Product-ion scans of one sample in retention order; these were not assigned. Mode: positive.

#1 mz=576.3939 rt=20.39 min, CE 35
253.2507[8], 396.3946[2], 558.3997[100], 559.4586[5]

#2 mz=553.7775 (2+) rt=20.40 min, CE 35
392.4409[26], 457.0023[27], 481.5779[13], 494.6921[14], 513.6430[14], 514.8168[12], 542.0897[18], 575.4553[39], 583.4826[15], 621.6989[20], 631.9677[52], 667.8426[14], 676.7535[24], 681.6624[15], 690.6667[100], 691.4905[13], 701.4498[12], 733.2304[19]

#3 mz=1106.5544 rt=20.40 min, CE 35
410.3290[2], 428.4323[3], 590.2957[2], 1028.5077[8], 1046.4541[100], 1088.4497[7]

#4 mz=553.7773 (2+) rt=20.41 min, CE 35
364.4785[20], 373.9771[21], 392.5236[50], 405.7488[23], 425.8103[32], 467.8942[23], 501.1485[18], 527.8747[31], 538.7126[21], 541.9733[72], 547.3367[33], 575.5901[55], 630.9750[20], 639.0867[22], 681.6966[34], 690.5107[100], 691.3474[36], 746.9366[19]

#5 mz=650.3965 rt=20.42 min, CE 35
543.3769[5], 572.4532[9], 590.3499[100], 632.3403[8]

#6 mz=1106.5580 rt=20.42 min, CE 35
410.4059[3], 428.4395[3], 590.4111[2], 1028.4204[7], 1046.4028[100], 1088.4253[9]

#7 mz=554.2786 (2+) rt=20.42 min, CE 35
392.3045[82], 451.5663[42], 457.3669[36], 460.9981[52], 466.7460[30], 529.8305[35], 533.9310[60], 538.7578[40], 539.3879[39], 542.1226[52], 575.9450[55], 632.1551[70], 632.9443[26], 677.4297[41], 691.1605[100], 701.6862[28], 733.2777[35], 747.3324[29]

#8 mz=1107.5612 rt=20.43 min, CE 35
429.3686[2], 1029.4733[5], 1047.3933[100], 1089.5078[6]

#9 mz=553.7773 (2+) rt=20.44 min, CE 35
392.3083[23], 457.3066[18], 481.0981[17], 487.4860[21], 498.4857[21], 529.3064[17], 531.9930[17], 538.3779[16], 547.5320[25], 575.2908[18], 576.1939[30], 632.0822[42], 632.8863[24], 676.2827[17], 681.9606[32], 690.5190[100], 701.7531[22], 733.1606[30]

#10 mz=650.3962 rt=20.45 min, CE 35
543.2862[5], 572.3587[11], 590.3806[100], 632.3890[8]

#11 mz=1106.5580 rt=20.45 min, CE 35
410.3385[2], 428.4987[3], 590.4546[3], 914.5929[2], 1028.4626[7], 1046.4438[100], 1088.5669[9]

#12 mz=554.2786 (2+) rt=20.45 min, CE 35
392.4025[26], 393.7130[22], 426.3271[24], 494.7514[24], 526.5945[22], 533.8287[60], 538.9862[66], 547.7770[53], 575.6627[44], 622.3122[34], 632.2271[68], 676.9040[29], 690.4691[40], 691.1213[100], 702.5289[33], 734.0459[26], 747.9113[25], 821.6470[30]

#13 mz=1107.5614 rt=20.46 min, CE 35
411.4589[2], 428.3206[3], 1028.8440[2], 1029.6116[8], 1046.7915[34], 1047.4919[100], 1089.3395[9]

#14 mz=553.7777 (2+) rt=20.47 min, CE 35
425.7361[18], 457.2642[16], 468.1494[19], 487.3005[19], 494.8000[17], 536.3535[16], 541.7188[19], 547.5351[25], 575.5692[26], 630.4533[16], 631.7788[38], 676.3615[15], 677.0421[18], 681.6929[19], 690.5235[100], 691.4734[19], 701.8546[28], 733.4849[15]

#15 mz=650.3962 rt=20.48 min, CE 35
543.3326[5], 572.4239[12], 590.3624[100], 632.2901[9]

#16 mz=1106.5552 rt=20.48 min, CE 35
410.4647[2], 428.4059[4], 590.4323[2], 914.5281[3], 1028.4211[7], 1046.4568[100], 1088.5049[7]

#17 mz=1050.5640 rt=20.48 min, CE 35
414.4222[8], 432.2158[5], 576.4209[6], 594.3860[3], 1032.4760[100]

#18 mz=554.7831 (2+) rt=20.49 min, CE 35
383.1457[56], 392.2441[41], 407.1207[46], 423.1910[41], 426.4036[47], 528.7121[44], 532.0576[50], 534.7048[57], 536.3538[78], 537.9000[47], 538.6307[51], 542.3987[96], 548.4681[68], 576.0906[83], 677.4512[70], 691.7158[100], 726.9194[42], 734.1662[67]

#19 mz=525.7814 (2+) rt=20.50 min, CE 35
244.4761[10], 284.3496[12], 289.1221[9], 308.2454[13], 317.4047[16], 331.0232[14], 363.9217[71], 452.2304[42], 453.9757[9], 459.9230[100], 465.8145[9], 470.3820[30], 517.6843[14], 518.7136[16], 573.6061[13], 630.2197[29], 914.5933[12], 941.6229[17]

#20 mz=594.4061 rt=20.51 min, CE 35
435.2761[3], 576.4372[100], 577.4009[7]

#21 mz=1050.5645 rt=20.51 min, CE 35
414.3665[8], 432.4247[4], 576.4043[6], 594.4114[4], 1032.5116[100]

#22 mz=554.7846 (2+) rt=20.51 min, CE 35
307.5422[23], 368.0270[54], 392.3710[25], 407.4329[23], 436.9612[31], 466.8781[33], 468.6528[66], 469.7134[24], 471.7029[28], 479.7513[38], 488.4632[37], 532.4340[22], 536.4483[23], 548.3768[22], 690.4275[26], 691.4731[100], 734.4496[27], 822.3750[59]

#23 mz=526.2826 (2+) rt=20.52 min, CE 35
379.4255[24], 456.3795[40], 460.3222[20], 460.9267[31], 479.1036[33], 489.4487[25], 505.5383[47], 508.1924[30], 509.2282[37], 510.1310[21], 512.3836[100], 657.4156[46], 659.2165[42], 749.5572[19], 887.6477[33], 941.3694[28], 983.3591[23], 1024.4482[18]

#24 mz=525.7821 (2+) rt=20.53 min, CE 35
151.2299[59], 180.2476[17], 248.8415[18], 251.4279[20], 289.3578[54], 291.3373[31], 352.4804[32], 381.2010[61], 405.2673[37], 409.2359[76], 460.5908[90], 493.1110[56], 495.3051[37], 496.1794[24], 497.2688[37], 508.7072[100], 854.2124[36], 941.3064[39]

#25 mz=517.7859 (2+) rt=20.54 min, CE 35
168.2450[8], 222.2457[18], 225.3119[10], 251.1726[10], 271.4013[12], 279.3243[18], 293.1503[38], 325.1965[8], 342.2151[33], 343.0745[8], 355.2408[100], 356.5130[22], 381.3582[8], 397.0624[8], 429.0744[13], 457.2217[33], 499.1918[20], 500.3596[8]

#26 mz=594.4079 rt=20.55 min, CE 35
435.2842[3], 576.4241[100], 577.3204[8]

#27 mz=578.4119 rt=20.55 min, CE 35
255.2458[13], 560.4013[100], 561.5544[3]

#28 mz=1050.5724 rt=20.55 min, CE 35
414.3885[9], 432.3938[4], 576.3823[8], 594.3445[4], 918.4805[3], 1032.4440[100]

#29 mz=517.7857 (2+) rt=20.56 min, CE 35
147.2004[24], 204.1316[12], 215.3379[35], 261.2040[22], 272.3474[21], 279.5023[47], 282.3439[31], 338.3480[34], 355.3139[100], 356.2411[95], 370.5053[7], 434.4734[9], 457.1551[45], 461.4567[37], 489.1564[14], 499.5070[26], 503.6323[15]

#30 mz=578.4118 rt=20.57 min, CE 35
255.2116[13], 560.4492[100], 561.3884[6]

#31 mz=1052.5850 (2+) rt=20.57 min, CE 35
415.3922[2], 416.4644[4], 578.4202[3], 1034.5801[100]

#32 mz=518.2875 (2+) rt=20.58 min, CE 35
157.0842[14], 229.0890[25], 230.2284[22], 241.4434[14], 279.3167[45], 293.1522[67], 310.3644[18], 356.4491[100], 370.2427[14], 371.0820[12], 396.2471[28], 422.2390[30], 432.1524[14], 459.4154[19], 493.2302[24], 499.2288[15], 502.8785[53], 847.3408[17]

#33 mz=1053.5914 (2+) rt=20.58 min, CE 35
416.4240[3], 578.4203[2], 1034.5054[100], 1035.4731[34]

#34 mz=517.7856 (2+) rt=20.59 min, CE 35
185.2649[40], 337.5657[91], 338.3423[50], 342.1592[68], 355.5095[70], 357.6271[28], 365.1719[100], 388.2696[53], 408.1409[33], 412.8666[38], 457.0125[67], 458.2913[42], 475.2590[44], 500.5236[30], 501.7360[26], 503.2214[49], 536.9011[38], 576.5620[39]

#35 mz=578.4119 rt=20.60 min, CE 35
255.2459[16], 560.4023[100], 561.5129[4]

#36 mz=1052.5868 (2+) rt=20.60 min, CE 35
415.4471[3], 416.4345[3], 577.7081[2], 578.4935[2], 1033.9131[18], 1034.5415[100]

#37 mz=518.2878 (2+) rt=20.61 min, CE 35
279.3795[15], 280.2269[27], 293.4200[10], 343.3869[13], 354.9888[17], 356.5008[13], 357.4383[24], 398.4301[11], 429.4036[15], 444.6285[12], 458.3730[100], 490.2291[11], 499.5709[9], 500.2403[16], 501.5681[16], 505.5768[17], 508.7540[18], 599.3583[26]

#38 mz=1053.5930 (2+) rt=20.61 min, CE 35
415.4540[3], 416.4997[3], 579.5315[3], 596.7635[2], 921.5190[2], 1034.7987[43], 1035.5669[100]

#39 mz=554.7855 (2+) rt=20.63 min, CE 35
329.3414[29], 371.6435[34], 374.1333[33], 392.3222[38], 393.5219[46], 404.1392[36], 423.2912[98], 430.4325[26], 463.6695[38], 473.1691[28], 488.0146[62], 490.7518[100], 505.8780[29], 536.4081[26], 537.2034[36], 623.8550[29], 691.3415[77], 691.9512[41]

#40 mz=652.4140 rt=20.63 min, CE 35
545.3393[5], 574.4109[11], 592.4027[100], 634.4534[7]

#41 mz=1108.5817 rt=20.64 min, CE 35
1001.4780[3], 1030.5359[8], 1048.4340[100], 1090.5297[8]

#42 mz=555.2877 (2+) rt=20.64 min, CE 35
198.1861[11], 310.0895[4], 376.1912[15], 393.2374[5], 394.4625[100], 423.2255[15], 458.3351[7], 463.8581[4], 528.6411[9], 534.0504[11], 535.3732[4], 537.5080[5], 540.3134[5], 541.3304[4], 691.7010[6], 734.9104[5], 749.6462[5], 799.1445[6]

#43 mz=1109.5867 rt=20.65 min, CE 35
1002.2520[3], 1030.8696[3], 1031.4834[8], 1048.9028[41], 1049.5638[100], 1091.4446[12]

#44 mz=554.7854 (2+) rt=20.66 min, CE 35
160.2950[20], 363.1015[15], 382.1597[19], 392.2281[15], 423.1115[43], 437.9893[30], 472.2553[60], 495.3743[100], 525.1480[18], 526.4861[30], 536.3575[39], 543.3388[67], 548.2801[60], 676.4433[43], 677.1734[47], 685.4882[24], 692.9617[35], 702.4197[56]

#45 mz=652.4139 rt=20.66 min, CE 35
545.3013[6], 574.3828[10], 592.4088[100], 634.4402[7]

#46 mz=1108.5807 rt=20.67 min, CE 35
1001.4004[3], 1030.3793[9], 1048.4734[100], 1090.4238[9]

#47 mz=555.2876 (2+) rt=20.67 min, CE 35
182.1666[5], 211.1301[6], 333.3505[5], 345.4186[5], 362.5625[10], 363.2126[8], 376.4494[9], 394.4050[100], 423.1606[18], 459.8110[13], 467.0138[4], 475.4819[11], 518.9774[6], 528.5197[11], 538.3115[8], 544.4007[7], 788.8254[11], 823.2151[11]

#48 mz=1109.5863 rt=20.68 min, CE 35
1002.4666[3], 1031.5579[12], 1048.8354[41], 1049.4910[100], 1091.4197[9]

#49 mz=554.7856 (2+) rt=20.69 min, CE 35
306.1793[18], 374.4688[20], 392.8383[19], 396.1144[15], 423.0551[100], 468.5389[48], 494.9733[19], 519.2224[20], 525.4540[23], 537.4277[22], 538.5695[22], 539.3868[52], 548.3630[55], 576.1330[55], 583.4301[40], 624.0577[32], 691.4661[27], 812.8955[18]

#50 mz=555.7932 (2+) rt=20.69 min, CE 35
198.2007[3], 347.0482[4], 375.0818[3], 376.4520[19], 394.3053[100], 407.2236[3], 423.2019[19], 436.4606[3], 438.1578[3], 445.5080[13], 461.9214[4], 480.6443[4], 519.0193[4], 528.4023[4], 538.3146[8], 540.3614[4], 541.4422[3], 748.4846[3]

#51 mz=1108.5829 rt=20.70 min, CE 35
1001.4729[3], 1030.5527[10], 1048.4150[100], 1090.4648[9]

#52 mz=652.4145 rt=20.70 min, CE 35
545.2181[6], 574.4277[11], 592.3976[100], 634.3363[9]

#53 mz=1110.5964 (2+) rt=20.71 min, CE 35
1032.4054[22], 1048.6788[4], 1049.7732[22], 1050.5410[80], 1092.4847[100]

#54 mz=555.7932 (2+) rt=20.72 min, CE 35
211.3277[7], 345.1234[6], 376.3776[18], 393.7338[16], 394.3734[100], 405.9731[4], 423.2888[12], 430.4341[4], 443.6881[5], 458.2938[5], 463.5130[8], 510.2923[4], 537.4229[6], 538.3900[21], 540.4814[8], 541.8395[6], 627.3405[5], 685.0506[9]

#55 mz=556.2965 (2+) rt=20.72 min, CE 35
255.3805[12], 357.6810[21], 376.4052[9], 377.5172[100], 387.8189[6], 394.3386[91], 395.2930[8], 425.2374[9], 500.4272[6], 506.1143[9], 510.0653[6], 514.0975[9], 526.3680[7], 529.4815[9], 535.6970[15], 538.4651[7], 1092.2583[10], 1093.1604[8]

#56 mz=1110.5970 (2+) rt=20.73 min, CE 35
1031.6670[2], 1032.6064[16], 1048.4890[3], 1049.6604[17], 1050.4919[65], 1092.4138[100]

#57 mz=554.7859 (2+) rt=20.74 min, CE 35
223.1242[26], 406.3964[26], 423.3174[34], 457.7427[51], 472.8170[47], 481.9756[27], 537.2632[45], 540.2939[36], 585.6252[25], 611.5742[38], 621.8938[39], 632.2302[27], 632.9210[29], 636.1525[34], 650.2542[100], 677.4465[35], 681.0555[25], 691.3560[75]

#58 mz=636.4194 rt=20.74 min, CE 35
435.3113[2], 547.2499[10], 576.3860[100], 618.3958[4]

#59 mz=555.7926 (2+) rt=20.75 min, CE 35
194.5583[7], 234.4311[5], 376.6419[23], 378.7352[5], 394.4265[100], 398.7249[9], 407.0920[7], 422.8820[5], 465.5001[6], 474.2574[6], 515.4826[8], 525.8718[21], 531.0200[6], 535.7759[6], 537.3257[8], 538.1823[36], 540.4145[5], 636.3697[24]

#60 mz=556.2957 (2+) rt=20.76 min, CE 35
255.3247[11], 346.3307[7], 357.6227[28], 377.5746[100], 393.6915[8], 394.4090[87], 395.3614[16], 509.6877[6], 515.7146[8], 523.5888[7], 526.8532[18], 538.4229[10], 539.4035[12], 541.2116[41], 636.2374[10], 637.3325[14], 1092.3086[11], 1093.0076[9]

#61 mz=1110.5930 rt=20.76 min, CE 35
1003.3262[2], 1031.4933[6], 1032.4285[13], 1049.4285[73], 1050.4723[100], 1091.6227[8], 1092.5056[27]

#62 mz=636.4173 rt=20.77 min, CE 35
435.2607[3], 547.2947[10], 576.3735[100], 618.4001[4]

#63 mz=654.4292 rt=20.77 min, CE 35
547.3840[6], 576.4071[12], 592.4061[6], 593.5942[19], 594.4008[100], 636.3126[9]

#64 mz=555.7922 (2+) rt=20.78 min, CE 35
243.9655[18], 324.8772[14], 377.1008[29], 392.4964[16], 394.2993[100], 407.3535[27], 456.5000[21], 457.1310[14], 474.2770[15], 475.3162[16], 483.9363[19], 529.2451[17], 537.8035[92], 538.4389[78], 612.3642[17], 636.4686[99], 678.6814[13], 684.3972[13]

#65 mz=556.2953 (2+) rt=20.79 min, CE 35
357.6718[35], 363.8776[17], 376.4285[15], 377.6419[25], 394.4622[100], 465.7576[17], 474.6086[9], 520.1371[12], 525.8488[17], 526.8414[91], 532.1856[8], 534.0490[16], 538.2023[19], 539.2817[11], 620.2388[12], 636.2618[28], 637.4934[11], 1092.5994[22]

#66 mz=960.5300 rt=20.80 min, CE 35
853.3759[5], 882.5101[11], 900.3854[100], 942.4374[9]

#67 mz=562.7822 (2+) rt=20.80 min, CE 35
255.1538[55], 256.2187[65], 273.3143[23], 382.4603[21], 399.7725[38], 400.4628[45], 436.4210[18], 484.3889[32], 520.4822[19], 533.3403[100], 534.9206[20], 540.8455[15], 544.2656[34], 550.5635[25], 553.9471[16], 637.5143[46], 857.6353[19], 1092.3367[15]

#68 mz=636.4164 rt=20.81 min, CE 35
435.2424[3], 547.2282[10], 576.4354[100], 618.4597[4]

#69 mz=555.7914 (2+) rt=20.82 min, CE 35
352.2407[21], 393.1293[70], 394.3645[100], 407.2274[33], 421.4312[26], 444.9777[23], 459.2181[49], 459.8497[36], 526.3253[29], 535.5065[27], 537.3123[82], 538.3369[68], 542.7181[27], 546.2217[91], 615.5078[26], 636.4707[93], 651.2757[26], 783.3190[25]

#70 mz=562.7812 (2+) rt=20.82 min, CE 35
210.3058[12], 255.3219[40], 274.3380[28], 399.4904[15], 400.4884[70], 432.2731[13], 436.1915[11], 474.8506[15], 489.0031[22], 530.5527[18], 531.4504[12], 533.5530[100], 534.4969[18], 544.4146[75], 545.4200[35], 553.4089[43], 636.4239[25], 1092.4963[14]

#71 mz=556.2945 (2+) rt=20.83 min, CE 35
229.1005[23], 376.8218[26], 394.4547[100], 395.3215[18], 409.6049[18], 441.1159[27], 450.6143[24], 474.6415[29], 499.6209[24], 526.1436[78], 526.8209[44], 538.2087[52], 539.3107[16], 543.8970[60], 636.5469[26], 637.4606[16], 716.8603[17], 802.2925[17]

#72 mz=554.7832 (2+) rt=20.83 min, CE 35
393.3167[45], 407.9257[27], 426.9724[79], 433.6425[33], 490.7553[43], 505.1266[53], 520.6290[61], 528.2829[66], 532.9809[56], 536.2963[100], 538.5119[68], 542.6762[42], 576.1287[35], 632.8818[73], 637.7809[36], 683.2288[30], 691.4004[52], 734.0096[33]

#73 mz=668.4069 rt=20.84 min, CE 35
590.4147[15], 607.3785[8], 608.3990[23], 650.2618[100]

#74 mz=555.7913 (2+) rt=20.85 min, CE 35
325.1863[14], 393.5839[16], 394.4908[27], 407.3635[37], 409.3304[13], 464.0309[16], 465.2980[18], 474.4153[13], 491.6188[11], 495.3647[12], 497.9803[16], 526.0812[16], 537.4532[48], 538.3857[100], 539.3998[30], 543.5659[24], 546.7425[39], 772.1826[16]

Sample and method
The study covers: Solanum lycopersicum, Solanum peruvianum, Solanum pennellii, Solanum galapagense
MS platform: LTQ-FT (Thermo Fisher Scientific)
Sample: tissue: fruit; organism: Solanum pennellii; cultivar: LA0716
Dataset: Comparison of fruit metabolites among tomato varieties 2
